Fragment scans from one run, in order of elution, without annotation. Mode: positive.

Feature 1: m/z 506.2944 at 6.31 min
strong (>30%): 355.2740 373.2846
medium (5-30%): 81.0725 93.0728 95.0885 107.0888 109.1047 119.0892 121.1050 135.1208 145.1057 159.1221 199.1540 213.1701

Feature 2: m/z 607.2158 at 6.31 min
strong (>30%): 107.0525 213.0974 407.1251
medium (5-30%): 109.0319 151.0437 165.0235 177.0242 183.0347 191.0403 195.0350 271.0679 301.0793 313.0799 395.1243

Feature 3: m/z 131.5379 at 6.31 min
strong (>30%): 86.0991 88.0070
medium (5-30%): 69.0721 97.0126 115.9676
weak (<5%): 72.0828 78.9703 79.0013 87.0071 87.0469 88.1146 89.1183 116.9760 122.0735

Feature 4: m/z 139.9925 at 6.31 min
strong (>30%): 116.9756
medium (5-30%): 57.9369 58.0671 83.0629

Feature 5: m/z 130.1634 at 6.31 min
strong (>30%): 88.1148 130.1631
medium (5-30%): 57.0718 74.0260 74.0988 78.0012 87.0067 113.9673
weak (<5%): 74.0709 84.0466 84.0834 85.0672 86.0991 96.0126

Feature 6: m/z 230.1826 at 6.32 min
strong (>30%): 57.0719
medium (5-30%): 69.0721 99.0835 141.0953 165.9679 213.1550
weak (<5%): 58.0674 97.0679 109.0686 111.0839 118.9534 120.9683 121.9763 195.1443

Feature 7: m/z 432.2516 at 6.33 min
strong (>30%): 105.0733
medium (5-30%): 93.0727 121.0684 129.0588
weak (<5%): 69.0357 79.0567 81.0722 83.0519 85.0309 95.0881 107.0886 119.0529 267.1324 387.1910

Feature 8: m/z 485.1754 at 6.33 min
strong (>30%): 165.0235 183.0344 285.0844
medium (5-30%): 67.0565 81.0724 95.0885 107.0525 107.0888 121.0687 153.0229 177.0233 213.0972 273.0850
weak (<5%): 391.1280

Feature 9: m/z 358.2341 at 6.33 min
strong (>30%): 57.0719 295.2005
medium (5-30%): 81.0725 109.0680 119.0896 121.1057 133.1051 159.9608 193.1275 221.1235 239.1353 267.2049 277.1884 308.8993

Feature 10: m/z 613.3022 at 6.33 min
strong (>30%): 126.0259 462.2814 480.2922 498.3044
medium (5-30%): 107.0889 145.1059 159.1213 185.1382 209.1393 213.1701 227.1495 319.2520 337.2629 516.3163

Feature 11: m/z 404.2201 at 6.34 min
strong (>30%): 105.0732 121.0686
medium (5-30%): 69.0357 83.0517 93.0728
weak (<5%): 55.0563 57.0355 67.0564 85.0310 91.0570 95.0884 111.0476 147.0696 267.1302

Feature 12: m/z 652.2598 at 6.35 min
strong (>30%): 105.0368
medium (5-30%): 107.0525 353.1131 371.1233
weak (<5%): 145.0371 182.0558 293.2209 311.3103 444.4236

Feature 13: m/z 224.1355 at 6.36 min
strong (>30%): 93.0728 165.0600 224.1350
medium (5-30%): 58.0672 60.0829 79.0567 91.0571 113.9673 119.0531 121.0687 141.9631 159.9739
weak (<5%): 105.0481 155.9795

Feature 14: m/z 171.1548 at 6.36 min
strong (>30%): 72.0467 83.0881 89.0737 171.1546
medium (5-30%): 55.0562
weak (<5%): 53.0405 53.0523 79.8863 111.0833

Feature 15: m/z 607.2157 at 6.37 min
strong (>30%): 107.0525 165.0230 407.1245
medium (5-30%): 79.0568 109.0318 151.0436 177.0237 195.0344 213.0978 255.0724 271.0678 301.0797 313.0802 395.1271

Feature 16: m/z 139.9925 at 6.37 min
strong (>30%): 116.9756
medium (5-30%): 57.9368 58.0671 70.0674 98.9640 102.0819

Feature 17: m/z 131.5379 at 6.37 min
strong (>30%): 86.0991 88.0069 97.0126
medium (5-30%): 115.9675
weak (<5%): 69.0721 72.0833 79.0012 89.1180 90.0264 111.0238 113.9673 116.9754

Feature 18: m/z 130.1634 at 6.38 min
strong (>30%): 87.0068 88.1148 130.1632
medium (5-30%): 57.0720 74.0259 74.0988 78.0012 113.9674
weak (<5%): 70.0675 84.0470 84.0833 85.0675 86.0091 96.0122

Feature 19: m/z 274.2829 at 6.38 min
strong (>30%): 60.0465 256.2714 274.2826
medium (5-30%): 55.0562 57.0719 67.0563 69.0721 81.0724 83.0881 95.0885 97.1044 109.1047 226.2600 238.2594

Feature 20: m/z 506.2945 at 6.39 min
strong (>30%): 355.2742 373.2848
medium (5-30%): 79.0568 81.0726 93.0726 95.0884 105.0733 107.0890 109.1045 119.0894 121.1047 133.1052 145.1057 159.1220

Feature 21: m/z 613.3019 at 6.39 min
strong (>30%): 126.0260 337.2629 462.2809 480.2929 498.3038
medium (5-30%): 105.0733 119.0895 199.1544 208.0701 209.1390 213.1707 227.1498 319.2520 516.3145

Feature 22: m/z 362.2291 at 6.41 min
strong (>30%): 55.0562 67.0564 81.0724 83.0880 93.0727 95.0886 99.0834 109.1046 125.0999 155.1115 173.1229 187.1387 203.1338 277.2243

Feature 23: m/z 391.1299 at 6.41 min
strong (>30%): 391.1294
medium (5-30%): 81.0723 105.0729 121.0322 149.0289 242.0642 355.2729 359.1016 373.2842
weak (<5%): 67.0561 119.0897 159.1218 213.0608 283.0688

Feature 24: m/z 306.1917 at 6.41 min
strong (>30%): 151.0802 306.1923
medium (5-30%): 95.0883 122.0763 123.0844 126.1077 150.0721 162.0724 164.0885 191.1121 270.1688 288.1812
weak (<5%): 107.0528 111.0843

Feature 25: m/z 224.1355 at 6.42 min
strong (>30%): 93.0728 165.0599 224.1351
medium (5-30%): 58.0672 60.0828 79.0567 91.0572 113.9674 119.0530 121.0687 141.9630 155.9796 159.9743
weak (<5%): 200.9789

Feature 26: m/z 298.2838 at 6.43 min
strong (>30%): 280.2723
medium (5-30%): 55.0563 56.0515 67.0565 69.0720 79.0566 81.0725 82.0676 83.0883 93.0730 95.0885 250.2600 262.2608
weak (<5%): 109.1047

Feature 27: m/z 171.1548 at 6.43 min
strong (>30%): 72.0467 89.0737 171.1546
medium (5-30%): 55.0563 83.0881
weak (<5%): 75.9948 81.0721 90.8992 125.1010 165.9856

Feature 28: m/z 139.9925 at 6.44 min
strong (>30%): 116.9757
medium (5-30%): 57.9369 58.0670 69.8977 70.0675

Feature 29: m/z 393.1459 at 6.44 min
strong (>30%): 167.0393 179.0395 287.0997 299.1001
medium (5-30%): 107.0525 121.0322 147.0486 149.0282 197.0510 393.1445
weak (<5%): 95.0523 99.0837 119.0530 317.9807

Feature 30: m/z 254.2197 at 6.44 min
strong (>30%): 67.0564 81.0724 95.0885 109.1049 237.1928
medium (5-30%): 55.0562 69.0722 79.0567 83.0881 93.0728 107.0889 121.1049 135.1211 254.2185

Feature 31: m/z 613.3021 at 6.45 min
strong (>30%): 126.0260 337.2629 462.2819 480.2927 498.3034
medium (5-30%): 81.0725 105.0732 199.1543 208.0707 209.1391 213.1710 227.1503 319.2518 516.3145

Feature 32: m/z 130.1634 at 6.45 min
strong (>30%): 88.1148 130.1632
medium (5-30%): 57.0719 74.0261 74.0987 87.0068 113.9676
weak (<5%): 56.0434 58.9679 78.0012 84.0470 84.0835 86.0994 102.0944

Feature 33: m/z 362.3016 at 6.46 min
strong (>30%): 55.0562 67.0564 79.0567 81.0724 83.0880 93.0729 109.1046 125.1002 155.1112 173.1227 187.1387 195.1437 203.1340 277.2251

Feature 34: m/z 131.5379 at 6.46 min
strong (>30%): 86.0991 88.0070
medium (5-30%): 97.0126 115.9677
weak (<5%): 69.0721 79.0015 89.1182 100.0166 106.0184 111.0236 116.9756 127.0418

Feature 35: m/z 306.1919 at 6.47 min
strong (>30%): 151.0802 306.1921
medium (5-30%): 95.0882 111.0842 122.0764 123.0845 126.1078 150.0726 162.0726 191.1127 270.1720 288.1812
weak (<5%): 54.9298

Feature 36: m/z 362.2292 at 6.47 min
strong (>30%): 55.0562 67.0564 81.0724 93.0729 95.0885 97.0679 97.1044 109.1047 125.0996 155.1113 173.1228 187.1390 203.1334 277.2246

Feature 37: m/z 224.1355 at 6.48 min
strong (>30%): 93.0728 165.0599 224.1351
medium (5-30%): 58.0672 60.0828 79.0567 91.0571 95.0522 113.9673 119.0533 121.0686 141.9630 155.9796 159.9743

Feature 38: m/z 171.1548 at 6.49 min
strong (>30%): 72.0467 89.0738 171.1546
medium (5-30%): 55.0562 83.0880
weak (<5%): 56.0601 79.0560

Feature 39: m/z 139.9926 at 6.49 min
strong (>30%): 116.9757
medium (5-30%): 57.9369 58.0523 58.0671 70.0677 83.0629 98.9645 126.9712 134.9857

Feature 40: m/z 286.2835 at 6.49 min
strong (>30%): 268.2717
medium (5-30%): 55.0562 56.0515 57.0719 67.0564 69.0721 79.0567 81.0724 83.0880 93.0727 95.0884 238.2603 250.2599
weak (<5%): 82.0675

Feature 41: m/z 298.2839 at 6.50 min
strong (>30%): 280.2721
medium (5-30%): 55.0563 56.0515 60.0465 67.0565 69.0721 79.0567 81.0725 83.0880 93.0728 95.0886 107.0890 133.0690 222.0417

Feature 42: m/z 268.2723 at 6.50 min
strong (>30%): 268.2716
medium (5-30%): 55.0562 56.0517 57.0718 67.0563 69.0722 79.0566 81.0725 83.0882 238.2597 250.2601
weak (<5%): 74.8765 95.0884 97.1042

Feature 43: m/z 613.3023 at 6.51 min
strong (>30%): 126.0260 462.2811 480.2924 498.3035
medium (5-30%): 105.0731 107.0888 185.1382 199.1544 208.0702 209.1392 227.1508 319.2525 337.2616 516.3146

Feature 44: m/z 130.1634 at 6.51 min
strong (>30%): 88.1148 130.1631
medium (5-30%): 57.0720 74.0260 74.0988 78.0013 87.0068
weak (<5%): 84.0833 86.0089 86.0993 96.0124 108.8964 113.9673

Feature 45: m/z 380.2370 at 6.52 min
strong (>30%): 75.0286 151.0801 191.1126 230.1644
medium (5-30%): 69.0721 81.0724 92.0558 95.0885 111.1203 123.0843 135.0847 139.1161 271.1778 380.2375

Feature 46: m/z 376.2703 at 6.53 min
strong (>30%): 57.0719 376.2707
medium (5-30%): 209.1353 275.1836 292.2117 293.1956 302.1950
weak (<5%): 81.0723 125.0750 126.0589 218.1357 219.1198 326.2172 358.2580

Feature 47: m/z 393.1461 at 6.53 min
strong (>30%): 376.2708
medium (5-30%): 57.0719 179.0395 209.1351 275.1837 287.1004 299.1005 302.1955
weak (<5%): 107.0525 167.0391 197.0508 218.1356 292.2110 293.1950

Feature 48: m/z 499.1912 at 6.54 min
strong (>30%): 191.0399 405.1455
medium (5-30%): 95.0521 107.0525 123.0480 179.0394 209.0511 285.0843 311.1010 327.2981
weak (<5%): 67.0564 95.0884 167.0391 299.1007

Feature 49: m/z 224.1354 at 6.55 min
strong (>30%): 93.0729 165.0598 224.1350
medium (5-30%): 58.0672 60.0829 72.9394 79.0567 91.0571 95.0520 113.9673 119.0529 121.0686 141.9632 159.9744

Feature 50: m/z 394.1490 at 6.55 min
strong (>30%): 57.0719 179.0395 376.2708 377.2741
medium (5-30%): 107.0526 167.0391 180.0430 197.0507 209.1349 287.1000 288.1039 299.1005 300.1041 302.1955

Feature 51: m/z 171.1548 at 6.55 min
strong (>30%): 72.0467 89.0737 171.1547
medium (5-30%): 55.0563 83.0882
weak (<5%): 100.1153 148.9816

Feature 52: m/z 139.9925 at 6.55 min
strong (>30%): 57.9368 116.9756
medium (5-30%): 58.0671 83.0629 92.8798 98.9875 99.0581 115.1539 130.1616

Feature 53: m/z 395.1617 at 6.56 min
strong (>30%): 107.0525 195.0714 301.1163
medium (5-30%): 153.0594 177.0602 179.0394 183.0709 289.1159 377.2741 378.2768
weak (<5%): 57.0719 147.0488 149.0645 180.0428

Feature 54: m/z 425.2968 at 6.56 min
strong (>30%): 75.0287 151.0799 191.1130 230.1649 380.2366
medium (5-30%): 69.0721 81.0722 92.0556 95.0885 111.1202 139.1163 149.1010 177.0968 271.1767

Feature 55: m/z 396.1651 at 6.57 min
strong (>30%): 107.0525 108.0559 195.0714 302.1197
medium (5-30%): 153.0593 154.0624 177.0601 178.0636 183.0710 196.0747 289.1159 290.1197 301.1163
weak (<5%): 184.0742

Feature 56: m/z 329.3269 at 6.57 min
strong (>30%): 268.2717
medium (5-30%): 57.0719 71.0878 81.0722 95.0885 98.9872 329.3257
weak (<5%): 67.0564 83.0882 85.1037 109.1043 189.1182 277.2248 293.2204

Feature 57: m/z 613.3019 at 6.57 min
strong (>30%): 126.0259 462.2814 480.2924 498.3041
medium (5-30%): 95.0884 157.1059 159.1221 199.1539 208.0712 209.1392 227.1494 319.2519 337.2624 516.3152

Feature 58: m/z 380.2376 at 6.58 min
strong (>30%): 75.0286 151.0801 191.1125 230.1644
medium (5-30%): 69.0722 81.0724 92.0557 95.0886 111.1203 123.0841 139.1160 271.1772 380.2368
weak (<5%): 177.0968

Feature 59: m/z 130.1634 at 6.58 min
strong (>30%): 88.1149 130.1632
medium (5-30%): 57.0719 74.0259 74.0987 78.0012 87.0068
weak (<5%): 67.0561 70.0675 84.0835 86.0994 113.9674

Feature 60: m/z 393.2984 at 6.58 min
strong (>30%): 179.0395 287.1001 299.1006
medium (5-30%): 107.0525 121.0322 147.0487 149.0280 167.0391 197.0507 376.2706
weak (<5%): 95.0522 180.0429 288.1038 300.1046

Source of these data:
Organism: Mus musculus
Instrument: Q Exactive
Data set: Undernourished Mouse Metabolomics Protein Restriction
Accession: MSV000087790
